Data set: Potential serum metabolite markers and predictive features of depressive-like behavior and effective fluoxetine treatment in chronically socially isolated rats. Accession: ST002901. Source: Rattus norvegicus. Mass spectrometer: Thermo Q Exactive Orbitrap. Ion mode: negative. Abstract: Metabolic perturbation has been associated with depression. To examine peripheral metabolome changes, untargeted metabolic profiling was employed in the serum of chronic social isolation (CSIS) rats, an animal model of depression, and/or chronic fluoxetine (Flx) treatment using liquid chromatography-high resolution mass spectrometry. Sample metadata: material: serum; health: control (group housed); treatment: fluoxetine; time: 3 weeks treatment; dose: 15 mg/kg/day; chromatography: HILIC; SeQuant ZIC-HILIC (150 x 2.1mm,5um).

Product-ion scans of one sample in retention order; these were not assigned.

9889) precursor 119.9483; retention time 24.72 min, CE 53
strong (>30%): 61.9883
medium (5-30%): 52.5820 56.7632 67.2185 71.3978

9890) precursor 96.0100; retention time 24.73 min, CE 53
strong (>30%): 52.2826 58.7619 85.7224 93.5391 96.0099

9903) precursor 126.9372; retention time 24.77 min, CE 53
strong (>30%): 50.1938 71.9057 82.9465

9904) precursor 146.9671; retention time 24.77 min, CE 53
strong (>30%): 61.9883
medium (5-30%): 87.9264 89.0251 93.0330 102.9501
weak (<5%): 53.0590 62.9288

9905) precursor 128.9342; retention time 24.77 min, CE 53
strong (>30%): 51.4139 52.3725 52.8422 61.1774 63.2330 84.9436 97.7078

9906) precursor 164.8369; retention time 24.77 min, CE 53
strong (>30%): 80.2462 126.4038 155.4493 164.8373
medium (5-30%): 56.8358 82.5753 83.9365 91.3417

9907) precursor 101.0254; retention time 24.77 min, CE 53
strong (>30%): 55.0494 56.0554 71.9564 72.9661 73.0298

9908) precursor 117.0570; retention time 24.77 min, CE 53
strong (>30%): 99.9268 117.0570
medium (5-30%): 53.9713

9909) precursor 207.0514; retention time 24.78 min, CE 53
strong (>30%): 53.9130 67.0220 75.0539 76.9010

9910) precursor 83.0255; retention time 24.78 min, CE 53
strong (>30%): 83.0256
medium (5-30%): 53.2066 56.3917 67.6727

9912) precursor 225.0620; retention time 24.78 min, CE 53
strong (>30%): 53.6774 69.4503 84.6218 91.9773 93.9056 144.2620 158.7605 204.5801

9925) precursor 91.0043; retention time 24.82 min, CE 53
strong (>30%): 54.5833 57.4582 70.0676 81.4699 86.4305

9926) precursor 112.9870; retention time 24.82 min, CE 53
strong (>30%): 68.9958
medium (5-30%): 51.0869 59.8002 104.8218

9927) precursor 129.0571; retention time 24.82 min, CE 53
strong (>30%): 50.8980 75.1830 84.9439 96.3777 104.6428
medium (5-30%): 50.0671 71.4499

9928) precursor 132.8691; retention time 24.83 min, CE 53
strong (>30%): 132.8688
medium (5-30%): 51.3481 56.3906 69.4540 91.9765 120.4043

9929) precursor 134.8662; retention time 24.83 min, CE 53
strong (>30%): 134.8668
medium (5-30%): 69.0363 89.0249 122.9639

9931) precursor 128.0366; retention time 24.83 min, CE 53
strong (>30%): 67.3933 68.2703 100.8707 128.0368

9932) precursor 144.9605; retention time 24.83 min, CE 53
strong (>30%): 55.1402 55.5420 62.3609 66.7295 101.1044 130.9864

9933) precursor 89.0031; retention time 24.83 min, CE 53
strong (>30%): 71.0139 87.0093

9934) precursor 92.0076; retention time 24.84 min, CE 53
strong (>30%): 51.4124 75.4615 79.7360

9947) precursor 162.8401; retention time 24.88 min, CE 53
strong (>30%): 162.8403
medium (5-30%): 91.9734 142.9930 152.0605

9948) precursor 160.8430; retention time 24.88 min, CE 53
strong (>30%): 160.8432
medium (5-30%): 62.2121 73.0297 74.1646 102.3385 129.1601 139.3033

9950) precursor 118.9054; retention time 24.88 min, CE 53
strong (>30%): 74.6119 91.9748

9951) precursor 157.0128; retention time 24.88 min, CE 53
strong (>30%): 89.0249
medium (5-30%): 79.9362 116.0567 133.8804

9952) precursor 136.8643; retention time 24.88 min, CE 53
strong (>30%): 93.0353 136.8639
medium (5-30%): 93.9482 117.9861 119.9530 125.9306

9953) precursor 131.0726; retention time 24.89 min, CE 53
strong (>30%): 67.9855 85.0666 91.9746 131.0727

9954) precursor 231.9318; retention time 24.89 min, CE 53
strong (>30%): 51.2203 51.4635 52.4671 54.2525 61.2438 65.3373 66.4189 70.3756 73.8557 132.3770 145.9920 154.5898

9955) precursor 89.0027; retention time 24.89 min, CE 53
strong (>30%): 71.0140 87.0093

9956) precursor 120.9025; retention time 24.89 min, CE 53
strong (>30%): 55.9804 71.9690 72.9979 99.0704

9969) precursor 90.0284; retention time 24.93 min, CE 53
strong (>30%): 90.0285
medium (5-30%): 51.8027 62.2166 86.7585

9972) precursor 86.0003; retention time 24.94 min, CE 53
strong (>30%): 51.0420 55.4178 56.2987 61.7755 63.1240 72.1681 84.0584 86.0001

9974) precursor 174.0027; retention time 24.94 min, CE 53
strong (>30%): 61.9883
medium (5-30%): 57.8481 65.8582 107.7024 137.7240 161.8044

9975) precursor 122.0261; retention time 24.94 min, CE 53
strong (>30%): 61.9883 80.6740 85.4878 94.0304 97.6774 122.0258

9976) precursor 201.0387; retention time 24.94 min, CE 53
strong (>30%): 73.7802 89.0251 145.5446
medium (5-30%): 134.2365

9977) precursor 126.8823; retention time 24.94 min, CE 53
strong (>30%): 64.8529 76.9321 82.9466 94.6839 115.6262 121.4571
medium (5-30%): 51.3043

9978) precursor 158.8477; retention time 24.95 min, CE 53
strong (>30%): 51.5757 58.7019 59.7174 74.8495 80.5600 84.3198 94.2414 103.6090 125.8908 148.0754 150.1207

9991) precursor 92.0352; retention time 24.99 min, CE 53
strong (>30%): 92.0352
medium (5-30%): 57.3694 68.9007 75.3137

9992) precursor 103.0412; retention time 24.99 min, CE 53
strong (>30%): 57.0343 59.0137 103.0412
medium (5-30%): 73.0296

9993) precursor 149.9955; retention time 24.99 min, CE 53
strong (>30%): 52.2226 54.2074 58.1855 59.1930 61.7618 69.3809 97.8980 108.7372 149.9951

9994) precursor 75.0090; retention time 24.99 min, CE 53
strong (>30%): 75.0090
medium (5-30%): 52.8077 54.4197 56.0598 59.1934 62.0502 70.5513

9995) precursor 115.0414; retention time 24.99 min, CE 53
strong (>30%): 54.3310 58.6258 73.9827 77.9157 84.2004

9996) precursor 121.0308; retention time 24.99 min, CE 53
strong (>30%): 121.0310
medium (5-30%): 70.9292 80.0574 91.9716 94.0835

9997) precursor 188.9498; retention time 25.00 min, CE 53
strong (>30%): 51.0652 57.3863 71.5906 73.7579 81.6603 82.2716 85.3484 90.1219 141.4933 145.4740

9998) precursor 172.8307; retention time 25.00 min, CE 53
strong (>30%): 58.1774 59.9656 60.1497 64.7900 65.3225 65.7671 67.4098 74.1295 77.5804 79.4594 82.4890 147.3420 172.8316

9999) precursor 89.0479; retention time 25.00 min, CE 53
strong (>30%): 71.0139 87.0093
medium (5-30%): 72.9929

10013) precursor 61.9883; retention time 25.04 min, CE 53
strong (>30%): 61.9883

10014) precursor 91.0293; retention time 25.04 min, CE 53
strong (>30%): 56.2842 57.2728 64.5120 69.8766 91.0293
medium (5-30%): 50.1441 57.9195

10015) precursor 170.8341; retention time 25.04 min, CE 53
strong (>30%): 55.4038 57.6263 74.8870 76.2528 170.8340

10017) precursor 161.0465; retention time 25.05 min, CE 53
strong (>30%): 59.0138 62.3751 77.8669 78.4034

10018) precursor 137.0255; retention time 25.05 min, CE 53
strong (>30%): 93.0355
medium (5-30%): 56.8861 59.4661 118.7644 125.9659

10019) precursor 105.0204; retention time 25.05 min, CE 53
strong (>30%): 56.8333 57.2770 58.4540 61.1440 64.5573 66.9925

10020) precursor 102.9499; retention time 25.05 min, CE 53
strong (>30%): 57.0344 59.0136 73.0298 75.9737 85.0664

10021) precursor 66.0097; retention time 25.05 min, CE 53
strong (>30%): 66.0098
medium (5-30%): 61.5777 62.3726

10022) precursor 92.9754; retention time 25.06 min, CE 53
strong (>30%): 51.9079 68.8876

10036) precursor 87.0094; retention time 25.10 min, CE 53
strong (>30%): 61.3345 87.0095
medium (5-30%): 50.6623 52.4069 52.4801 72.9206 79.3367 81.4399

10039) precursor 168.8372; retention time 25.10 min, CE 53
strong (>30%): 53.6727 76.4357 85.1881 109.7050 113.8410 116.7626 163.3047

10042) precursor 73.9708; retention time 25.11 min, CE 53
strong (>30%): 59.6333 68.3144

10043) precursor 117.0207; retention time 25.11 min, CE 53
strong (>30%): 71.0503 73.0299 99.9268
medium (5-30%): 75.1027 83.9386 111.9850

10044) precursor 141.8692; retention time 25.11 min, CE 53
strong (>30%): 62.6298 82.2846 105.9237 109.7726 132.4433

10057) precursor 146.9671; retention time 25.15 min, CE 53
strong (>30%): 61.9884
medium (5-30%): 57.5487 58.6892 59.1344 85.6808 102.9500 133.0239
weak (<5%): 51.6780 53.4727 55.1931 60.3117

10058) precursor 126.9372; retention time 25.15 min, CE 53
strong (>30%): 68.1187 82.9466 107.1170
medium (5-30%): 53.5663

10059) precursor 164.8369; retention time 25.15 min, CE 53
strong (>30%): 99.5604 164.8373
medium (5-30%): 65.5491 67.9837 68.2234 68.8503 74.9885

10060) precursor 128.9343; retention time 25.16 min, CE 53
strong (>30%): 50.1348 51.3711 61.1425 78.4930 100.5783 102.4124 102.5853
